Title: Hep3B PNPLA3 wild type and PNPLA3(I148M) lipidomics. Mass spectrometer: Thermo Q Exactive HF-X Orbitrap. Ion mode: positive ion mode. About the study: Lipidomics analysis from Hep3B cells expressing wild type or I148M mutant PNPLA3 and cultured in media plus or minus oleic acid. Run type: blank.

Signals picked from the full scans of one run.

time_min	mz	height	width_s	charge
1.10	226.012	5.0e5	4	-
1.10	224.012	2.3e5	4	-
2.41	485.112	3.1e5	4	-
3.49	554.176	9.3e5	5	1
3.49	371.101	5.1e5	5	1
3.49	559.131	2.9e5	5	1
3.49	575.105	2.6e5	4	-
4.96	628.194	1.2e6	5	1
4.96	655.205	3.2e5	6	1
5.40	746.671	7.1e5	12	-
6.19	274.274	3.0e6	999	1
6.20	246.243	5.0e5	1156	-
6.22	541.450	5.4e5	67	-
6.25	496.420	1.4e6	263	-
6.26	733.550	3.2e5	44	-
6.28	540.447	1.7e6	262	-
6.28	672.525	1.1e6	82	-
6.28	760.577	6.5e5	56	-
6.28	645.497	4.6e5	49	-
6.29	628.499	1.4e6	277	1
6.29	601.471	5.1e5	52	-
6.29	689.524	4.2e5	50	-
6.31	776.572	5.5e5	38	-
6.31	424.363	3.6e5	74	-
6.32	658.510	2.0e6	296	-
6.32	584.473	1.7e6	66	-
6.32	702.536	1.5e6	67	1
6.32	512.416	1.3e6	338	-
6.32	747.677	9.3e5	90	-
6.32	615.487	9.0e5	62	-
6.32	452.394	8.4e5	267	-
6.32	302.305	5.2e5	710	-
6.32	439.382	2.7e5	51	-
6.32	377.302	2.6e5	63	-
6.32	720.652	2.1e5	80	-
6.32	805.608	2.0e5	49	-
6.34	570.457	2.7e6	297	1
6.34	482.405	1.9e6	349	-
6.34	644.494	1.2e6	56	-
6.34	666.601	1.1e6	74	-
6.34	688.520	9.6e5	330	-
6.34	732.546	7.4e5	39	-
6.34	384.326	3.8e5	62	-
6.34	732.661	3.0e5	86	-
6.34	645.628	2.8e5	49	-
6.34	760.665	2.2e5	46	-
6.36	791.591	3.7e5	40	-
6.36	761.582	2.7e5	56	-
6.37	747.565	4.7e5	120	-
6.37	804.604	4.4e5	54	-
6.37	413.266	2.9e5	109	1
6.37	616.490	2.2e5	50	-
6.39	468.389	8.0e5	288	-
6.39	391.283	3.2e5	110	-
6.39	722.588	2.7e5	50	-
6.40	725.608	9.6e5	87	-
6.40	716.551	9.0e5	123	-
6.40	557.445	5.0e5	48	1
6.40	420.332	2.8e5	44	-
6.40	878.641	2.2e5	32	1
6.42	659.513	7.6e5	265	-
6.42	585.476	5.7e5	65	-
6.42	483.408	5.5e5	112	-
6.42	834.614	4.6e5	35	1
6.42	513.419	4.3e5	45	-
6.42	820.598	3.1e5	37	-
6.42	777.576	2.2e5	69	-
6.43	702.213	1.7e6	4	1
6.43	527.435	7.3e5	307	-
6.43	729.224	5.7e5	4	1
6.43	748.684	3.6e5	55	-
6.43	406.329	2.5e5	84	-
6.47	497.424	4.3e5	108	-
6.48	745.656	7.5e6	87	1
6.48	723.601	7.3e6	93	1
6.48	665.597	2.4e6	77	-
6.48	683.608	2.1e6	75	1
6.48	556.442	1.4e6	349	-
6.48	739.574	1.4e6	86	1
6.48	600.468	1.4e6	101	-
6.48	438.379	9.5e5	1361	-
6.48	393.297	2.7e5	114	-
6.48	283.175	2.6e5	742	-
6.50	701.619	2.6e7	97	-
6.50	699.603	1.7e6	91	-
6.50	718.646	1.7e6	82	1
6.50	721.585	5.4e5	70	-
6.50	848.631	2.2e5	54	-
6.51	790.588	7.2e5	66	-
6.51	339.345	2.1e5	111	-
6.53	526.431	2.4e6	347	-
6.53	705.637	3.4e5	63	-
6.53	774.709	3.3e5	85	1
6.55	702.622	1.3e7	94	-
6.55	700.607	8.8e5	92	-
6.55	760.692	6.3e5	71	1
6.55	743.640	5.6e5	86	1
6.55	707.628	3.1e5	99	-
6.55	716.629	2.8e5	64	-
6.55	469.393	2.3e5	71	-
